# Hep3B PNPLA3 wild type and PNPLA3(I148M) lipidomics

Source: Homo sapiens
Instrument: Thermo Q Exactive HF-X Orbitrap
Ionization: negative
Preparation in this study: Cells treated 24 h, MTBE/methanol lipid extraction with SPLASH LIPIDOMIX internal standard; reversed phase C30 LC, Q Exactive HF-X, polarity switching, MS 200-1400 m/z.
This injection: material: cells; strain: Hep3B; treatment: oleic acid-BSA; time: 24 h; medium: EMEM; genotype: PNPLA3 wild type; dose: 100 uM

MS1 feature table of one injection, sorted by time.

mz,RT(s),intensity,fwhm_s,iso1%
498.1534,1311,6.8e4,8,-
737.5801,1311,6.7e4,4,-
672.8592,1311,4.6e4,4,-
556.8806,1311,4.2e4,18,-
724.8726,1311,4.1e4,4,-
486.9462,1311,4.0e4,20,-
248.9722,1312,3.9e5,5,-
311.1687,1312,2.2e5,229,-
484.9998,1312,1.8e5,11,17
325.1842,1312,1.8e5,192,-
241.9961,1312,1.4e5,6,23
719.7284,1312,8.4e4,9,63
622.6227,1312,7.0e4,6,-
761.7755,1312,7.0e4,9,46
531.4084,1312,6.5e4,10,34
242.9944,1312,5.3e4,6,-
368.8895,1312,4.9e4,13,-
324.9684,1312,4.5e4,18,-
464.9548,1312,4.2e4,14,-
334.9972,1313,2.3e5,33,-
691.6974,1313,1.2e5,9,-
297.1529,1313,7.4e4,194,-
706.7169,1313,7.0e4,8,-
804.5762,1313,6.7e4,36,59
747.7604,1313,6.1e4,9,71
580.5757,1313,5.5e4,14,-
567.5365,1313,4.2e4,8,-
306.9190,1314,1.9e5,17,-
1013.8760,1314,2.0e5,5,65
238.9316,1314,1.7e5,18,-
359.0708,1316,6.1e4,14,-
453.9261,1316,5.1e4,24,-
357.0113,1316,4.8e4,5,-
266.9324,1316,4.4e4,9,-
286.0268,1317,1.7e5,15,-
214.4298,1317,8.5e4,37,-
430.0691,1317,6.8e4,36,-
348.9540,1317,6.5e4,17,-
240.9285,1317,4.9e4,13,-
231.9853,1317,4.3e4,16,-
536.8840,1318,1.9e5,17,-
204.9699,1318,1.4e5,9,-
367.9606,1318,6.4e4,6,-
473.2825,1318,6.1e4,22,-
407.1687,1318,5.7e4,16,-
392.9560,1318,5.5e4,15,-
503.8816,1318,4.8e4,22,-
484.4453,1318,4.1e4,12,-
322.8930,1318,4.0e4,14,-
277.1445,1318,4.0e4,63,-
300.9750,1319,2.0e5,247,-
248.9481,1319,1.7e5,12,-
470.9720,1319,1.3e5,24,-
296.8926,1319,7.5e4,12,-
333.9379,1319,7.5e4,14,-
250.1084,1320,8.9e4,12,-
247.8199,1320,8.4e4,12,-
376.9037,1320,4.5e4,18,-
274.9767,1321,2.5e5,39,-
248.9846,1321,4.9e4,6,-
352.9880,1321,4.5e4,11,-
572.9244,1322,7.0e4,41,-
504.9364,1323,3.1e5,35,12
280.8984,1323,5.4e4,13,-
640.9116,1323,4.9e4,14,-
528.9308,1323,4.6e4,18,-
460.9432,1323,4.5e4,19,-
410.9513,1323,6.4e4,20,-
273.9805,1325,5.1e4,39,-
481.3323,1326,9.3e4,115,-
793.6292,1331,1.7e5,14,-
797.6027,1332,3.6e5,12,55
859.5876,1332,1.5e5,14,71
811.5822,1332,4.7e4,10,-
843.5926,1333,7.1e4,14,57
721.5860,1333,4.4e4,16,-
742.6323,1333,4.3e4,20,-
241.9959,1334,8.7e4,9,-
213.9106,1334,5.0e4,69,-
790.8109,1334,4.0e4,6,-
510.8813,1335,1.1e5,19,-
672.8598,1335,6.7e4,10,-
469.9130,1335,5.0e4,16,-
742.9225,1335,4.7e4,46,-
512.8786,1335,4.2e4,17,-
442.8940,1336,1.4e5,18,-
401.9254,1336,5.1e4,20,-
312.1721,1336,5.0e4,33,-
444.8910,1336,4.9e4,22,-
203.9285,1336,4.1e4,18,-
468.8964,1337,1.2e5,16,-
221.8785,1337,7.1e4,24,-
582.8804,1337,6.3e4,17,-
308.9161,1337,5.7e4,14,-
538.9594,1338,1.3e5,46,-
297.0591,1338,4.8e4,71,-
436.9494,1339,1.1e5,79,-
249.0295,1339,9.2e4,24,-
792.8603,1340,5.9e4,32,-
688.9573,1340,4.6e4,13,-
751.7171,1340,4.2e4,5,-
546.9265,1341,4.3e4,33,-
248.8914,1342,1.1e5,20,-
229.9056,1342,5.8e4,22,-
214.4327,1342,4.9e4,11,-
248.8846,1343,9.6e4,15,-
606.9472,1343,8.5e4,22,-
646.8566,1343,5.7e4,36,-
295.9513,1343,4.9e4,15,-
578.8688,1344,8.0e4,36,-
674.9347,1344,7.7e4,22,-
271.2281,1344,4.8e4,37,-
364.8793,1345,4.1e4,22,-
604.8718,1346,7.6e4,27,-
296.8929,1346,7.5e4,17,-
248.9845,1348,4.5e4,21,-
781.6079,1358,4.8e4,14,-
528.4701,1364,1.8e5,186,-
482.3357,1364,5.0e4,13,-
214.4319,1365,5.5e4,12,-
214.4292,1367,6.8e4,6,-
280.8984,1368,4.3e4,13,-
249.0337,1369,8.7e4,21,-
582.5308,1369,6.3e4,75,-
795.5877,1380,5.0e4,47,-
529.4715,1383,4.4e4,43,-
742.6323,1384,5.6e4,22,-
781.6079,1384,4.5e4,30,-
812.5852,1384,4.1e4,35,-
860.5904,1386,1.9e5,31,-
815.6042,1387,1.5e5,31,-
751.7171,1387,4.2e4,15,-
214.4275,1389,5.7e4,11,-
777.6342,1391,1.1e5,28,-
486.4229,1391,5.3e4,17,-
570.5179,1391,4.1e4,51,-
793.6293,1392,2.7e5,32,-
713.5378,1392,4.3e4,20,-
844.5957,1393,9.6e4,24,39
859.5877,1394,3.0e5,32,-
799.6099,1395,9.6e4,31,-
778.6376,1395,4.7e4,32,-
711.6541,1398,4.7e4,34,-
597.5466,1399,5.8e4,46,-
713.6205,1400,1.8e5,152,-
714.8442,1400,4.8e4,10,-
659.4539,1400,4.0e4,32,-
609.5585,1401,1.5e5,184,51
248.9450,1401,1.0e5,15,-
248.8890,1401,8.6e4,8,-
248.9482,1401,6.7e4,8,-
242.9944,1401,6.4e4,11,-
728.6034,1401,6.3e4,32,-
539.5048,1401,5.8e4,18,-
380.9606,1401,4.7e4,6,-
465.4311,1401,4.5e4,13,-
471.3872,1401,4.1e4,40,-
326.1875,1401,4.1e4,48,-
376.9036,1401,4.0e4,25,-
467.4469,1402,3.6e5,146,38
453.4314,1402,3.5e5,147,43
495.4784,1402,3.1e5,26,39
439.4156,1402,3.0e5,147,33
509.4938,1402,3.0e5,55,40
425.4001,1402,2.8e5,149,33
537.5252,1402,2.4e5,26,36
397.3686,1402,2.0e5,92,25
551.5411,1402,1.8e5,12,40
484.9999,1402,1.8e5,7,21
565.5565,1402,1.6e5,35,52
241.9961,1402,1.4e5,6,-
593.5881,1402,1.3e5,30,40
579.5723,1402,1.2e5,14,-
455.4106,1402,1.0e5,72,31
483.4419,1402,9.9e4,39,41
559.4398,1402,7.9e4,22,-
498.1534,1402,7.3e4,7,-
383.3531,1402,7.0e4,28,41
804.5764,1402,6.6e4,11,-
249.0299,1402,6.0e4,19,-
789.8073,1402,6.0e4,6,-
636.6387,1402,5.5e4,7,-
567.5370,1402,5.5e4,7,-
673.4803,1402,5.3e4,19,-
699.6022,1402,4.7e4,8,-
497.4578,1402,4.7e4,12,-
512.4770,1402,4.3e4,10,-
203.9285,1402,4.2e4,8,-
523.5095,1403,2.2e5,23,38
411.3843,1403,1.7e5,22,-
513.4518,1403,1.1e5,184,40
607.6040,1403,1.1e5,6,41
249.0340,1403,8.5e4,10,-
214.4309,1403,7.8e4,28,-
511.4734,1403,7.2e4,6,-
663.6667,1403,7.2e4,9,42
541.4645,1403,6.0e4,13,-
569.4954,1403,6.0e4,12,-
250.1089,1403,5.2e4,8,-
369.3374,1403,5.2e4,31,-
650.6542,1403,4.7e4,15,-
845.8701,1403,4.3e4,12,-
541.4847,1404,9.9e4,154,-
1012.8745,1404,7.5e4,149,-
204.9702,1404,7.0e4,11,-
587.4715,1404,4.8e4,66,-
497.4395,1404,4.2e4,115,-
1030.8750,1404,4.1e4,8,-
782.8316,1405,4.6e4,25,-
248.8861,1406,7.1e4,12,-
299.2591,1406,4.4e4,30,-
469.4261,1406,4.1e4,23,-
581.5277,1410,1.3e5,183,-
1097.8591,1413,4.0e4,11,-
471.4042,1414,7.8e4,115,25
583.5309,1415,2.6e5,185,-
625.5784,1415,4.1e4,29,-
702.5875,1416,1.6e5,161,-
640.5954,1416,7.2e4,97,-
244.9005,1418,1.5e5,192,-
500.4388,1418,1.3e5,184,-
412.3878,1418,4.1e4,81,-
555.4989,1418,3.6e5,185,-
724.6897,1418,4.2e4,42,-
757.6464,1420,9.6e4,73,-
1079.8584,1421,4.1e4,36,-
751.7167,1423,4.4e4,85,-
748.6190,1424,7.8e4,155,-
736.5854,1427,1.6e5,154,-
798.6062,1431,3.9e5,98,-
687.4853,1431,4.8e4,41,-
1097.8604,1431,4.6e4,79,-
462.3226,1432,6.5e4,131,-
816.6073,1432,4.5e4,52,-
703.5907,1433,5.3e4,124,-
825.6327,1433,4.2e4,33,-
811.5820,1434,1.1e5,78,-
710.6499,1438,1.4e5,150,-
715.6129,1438,9.3e4,98,-
681.6156,1439,5.3e4,30,-
249.0295,1439,4.5e4,6,-
744.5989,1440,1.1e5,151,-
1011.8709,1442,1.1e5,70,-
758.6501,1442,5.2e4,46,-
701.5843,1443,3.2e5,151,-
499.4356,1443,3.1e5,185,-
556.5021,1443,1.6e5,155,-
637.5905,1443,5.2e4,70,-
513.4335,1443,4.7e4,72,-
709.6465,1444,3.2e5,156,-
639.5941,1444,1.3e5,184,-
714.6240,1444,9.8e4,139,-
727.6484,1444,8.5e4,150,-
248.9450,1444,6.5e4,35,-
204.9701,1444,6.5e4,7,-
732.6251,1444,6.1e4,62,-
248.8904,1444,4.7e4,32,-
542.4865,1444,4.0e4,121,-
611.5626,1444,1.9e5,157,-
214.4273,1444,6.2e4,35,-
773.6417,1445,6.0e4,69,68
529.4719,1446,5.1e4,8,-
738.5828,1447,5.8e4,98,-
677.5439,1448,5.8e4,79,-
571.4763,1448,5.4e4,42,-
845.5978,1449,5.8e4,56,-
668.6268,1450,5.6e4,50,-
716.6163,1450,4.7e4,83,-
1027.8663,1452,3.2e5,193,71
737.5805,1452,1.3e5,96,-
695.6553,1452,7.9e4,97,-
742.6322,1452,6.6e4,96,-
329.2333,1452,4.4e4,24,-
717.6112,1453,4.6e4,43,-
723.6265,1453,4.3e4,102,-
1008.9009,1453,4.2e4,65,-
778.6375,1454,8.8e4,10,22
761.6046,1454,5.7e4,140,-
723.6857,1454,5.4e4,112,-
1017.8373,1454,5.3e4,66,-
812.5856,1455,5.4e4,96,-
1079.8587,1455,4.6e4,15,-
815.5625,1456,4.4e4,54,-
667.6253,1458,9.6e4,156,-
794.6327,1459,1.5e5,96,-
612.5652,1459,9.4e4,112,-
649.5118,1459,5.7e4,101,-
204.0411,1459,5.1e4,14,-
685.5886,1461,5.4e4,150,-
248.8865,1461,5.0e4,42,-
249.0314,1463,5.8e4,20,-
743.5955,1464,1.8e5,183,-
727.6004,1464,1.2e5,151,-
214.4282,1464,7.0e4,12,-
457.3883,1465,8.2e4,156,-
569.5149,1465,7.4e4,39,-
1007.8974,1466,5.0e4,90,-
227.9816,1466,4.9e4,52,-
593.4439,1466,4.0e4,18,-
584.5339,1467,1.2e5,157,-
657.4747,1467,8.2e4,78,-
553.5022,1467,5.3e4,23,-
557.5029,1468,4.1e4,64,-
1095.8532,1472,1.3e5,95,-
1029.8726,1472,9.6e4,152,-
777.6340,1473,1.3e5,96,-
248.8905,1473,4.7e4,39,-
525.4708,1474,4.8e4,66,-
861.5923,1477,9.4e4,96,-
1096.8567,1477,9.3e4,59,-
1079.8584,1478,4.1e4,38,-
769.5703,1479,1.3e5,96,-
720.5901,1482,7.6e4,74,-
795.5881,1482,5.3e4,22,-
214.4271,1483,6.1e4,15,-
781.6079,1483,5.8e4,94,69
764.6079,1483,4.6e4,37,-
249.0350,1483,4.2e4,24,-
726.6451,1484,2.9e5,191,-
485.4198,1487,1.2e5,185,-
315.2539,1487,4.6e4,21,-
859.5877,1488,3.8e5,97,-
735.5820,1488,3.0e5,157,-
839.6185,1488,1.1e5,57,-
763.6046,1489,1.3e5,96,-
799.6096,1489,1.2e5,97,-
841.6274,1489,4.9e4,27,-
825.6326,1489,4.8e4,15,-
770.5742,1490,7.2e4,95,-
629.4432,1491,6.1e4,34,-
721.5863,1492,5.5e4,53,-
795.6348,1493,4.9e4,94,-
793.6293,1496,3.2e5,96,-
860.5906,1496,2.4e5,96,-
762.6011,1496,2.4e5,97,-
815.6044,1496,1.8e5,96,-
840.6215,1496,7.1e4,39,-
743.6334,1497,4.9e4,13,-
711.6550,1497,4.4e4,17,-
719.5868,1498,1.3e5,95,-
685.5056,1499,7.4e4,25,-
843.5927,1500,2.2e5,97,76
1141.8438,1500,4.8e4,35,-
202.9392,1501,1.4e5,13,-
201.9403,1501,4.1e4,5,-
236.9300,1502,3.2e5,9,-
656.8853,1502,2.7e5,5,15
204.9399,1502,2.4e5,6,-
234.9292,1502,2.2e5,7,-
230.9314,1502,2.1e5,5,-
724.8731,1502,1.8e5,4,-
792.8605,1502,1.2e5,4,-
740.8471,1502,1.1e5,5,-
203.9406,1502,9.0e4,8,-
206.9421,1502,8.7e4,9,-
435.8938,1502,8.3e4,10,-
718.8553,1502,7.3e4,5,-
860.8476,1502,6.0e4,4,-
400.9092,1502,3.9e5,4,-
446.9054,1502,3.1e5,5,-
468.8966,1502,3.0e5,4,-
536.8842,1502,3.0e5,4,-
514.8928,1502,2.4e5,5,-
604.8716,1502,2.0e5,5,-
498.9161,1502,1.6e5,5,-
582.8801,1502,1.6e5,5,-
672.8596,1502,1.5e5,5,-
566.9031,1502,1.4e5,5,14
650.8675,1502,1.2e5,5,-
634.8914,1502,7.9e4,5,-
462.8797,1502,7.7e4,5,-
808.8349,1502,6.1e4,4,-
472.9161,1502,5.4e4,5,-
598.8546,1502,5.4e4,5,-
666.8417,1502,4.6e4,5,-
620.8453,1502,4.6e4,5,-
464.8782,1502,4.2e4,5,-
702.8786,1502,4.1e4,5,-
264.9345,1503,3.9e5,5,-
430.9281,1503,2.7e5,5,17
394.8919,1503,1.0e5,5,-
424.9109,1503,9.5e4,5,14
336.9416,1503,8.3e4,5,-
326.9048,1503,7.6e4,6,-
492.8985,1503,7.5e4,5,-
530.8670,1503,7.2e4,5,-
396.8910,1503,6.9e4,5,-
328.9036,1503,6.9e4,6,-
560.8853,1503,6.7e4,5,-
404.9292,1503,5.8e4,5,-
408.9334,1503,5.6e4,4,-
268.9543,1503,5.2e4,5,-
628.8733,1503,4.4e4,6,-
288.1398,1504,1.8e5,8,12
272.9591,1504,1.4e5,6,-
356.9240,1504,1.3e5,6,-
362.8756,1504,1.1e5,7,28
260.9163,1504,9.2e4,5,-
216.9806,1504,6.6e4,9,-
274.0879,1504,6.5e4,8,-
